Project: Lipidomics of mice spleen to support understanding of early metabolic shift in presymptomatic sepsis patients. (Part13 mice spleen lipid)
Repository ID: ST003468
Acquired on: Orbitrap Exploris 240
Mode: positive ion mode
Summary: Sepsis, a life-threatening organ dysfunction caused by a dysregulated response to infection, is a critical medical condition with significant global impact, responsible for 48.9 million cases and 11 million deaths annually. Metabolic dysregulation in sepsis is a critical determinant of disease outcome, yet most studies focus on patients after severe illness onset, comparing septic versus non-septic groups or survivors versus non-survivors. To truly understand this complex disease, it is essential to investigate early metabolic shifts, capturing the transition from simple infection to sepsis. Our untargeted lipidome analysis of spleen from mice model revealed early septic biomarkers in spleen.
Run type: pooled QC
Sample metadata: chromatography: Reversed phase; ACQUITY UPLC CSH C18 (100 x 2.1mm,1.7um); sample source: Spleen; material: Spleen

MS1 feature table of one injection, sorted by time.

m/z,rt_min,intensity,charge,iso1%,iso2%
1468.422,14.68,4.6e5,-,-,-
1443.166,14.69,5.2e6,1,110,84
1443.640,14.69,3.6e6,1,120,89
1442.167,14.69,3.3e6,-,-,-
1408.367,14.69,2.5e6,1,94,63
1421.275,14.69,2.5e6,-,-,-
1443.099,14.69,2.1e6,2,109,-
1445.094,14.69,1.8e6,1,67,-
1407.362,14.69,1.5e6,-,-,-
702.214,14.69,1.4e6,-,-,-
1443.033,14.69,9.6e5,-,-,-
1423.275,14.69,7.6e5,-,-,-
361.224,14.69,7.5e5,-,-,-
360.858,14.69,7.2e5,-,-,-
1330.457,14.69,6.8e5,1,117,110
360.609,14.69,6.8e5,-,-,-
361.108,14.69,5.9e5,-,-,-
225.043,14.69,5.8e5,-,-,-
304.300,14.69,5.1e5,-,-,-
1433.379,14.69,4.8e5,-,-,-
361.093,14.69,4.7e5,-,-,-
360.593,14.69,4.7e5,-,-,-
1418.276,14.70,6.5e6,1,86,-
1220.343,14.70,1.1e6,-,-,-
846.695,14.70,8.2e5,1,52,-
850.251,14.70,7.6e5,-,-,-
372.102,14.70,6.2e5,-,-,-
1416.278,14.71,4.5e6,-,-,-
1412.372,14.71,1.9e6,1,107,-
1458.415,14.71,9.4e5,1,55,48
1477.342,14.71,9.2e5,1,53,-
1341.279,14.71,5.7e5,-,-,-
879.745,14.71,4.7e5,-,-,-
777.233,14.72,7.0e5,-,-,-
880.745,14.72,6.6e5,-,-,-
872.710,14.72,5.3e5,1,53,-
1472.339,14.73,1.9e6,-,-,-
844.277,14.73,5.0e5,1,86,-
1200.410,14.74,1.6e6,1,101,102
1361.307,14.74,1.6e6,-,-,-
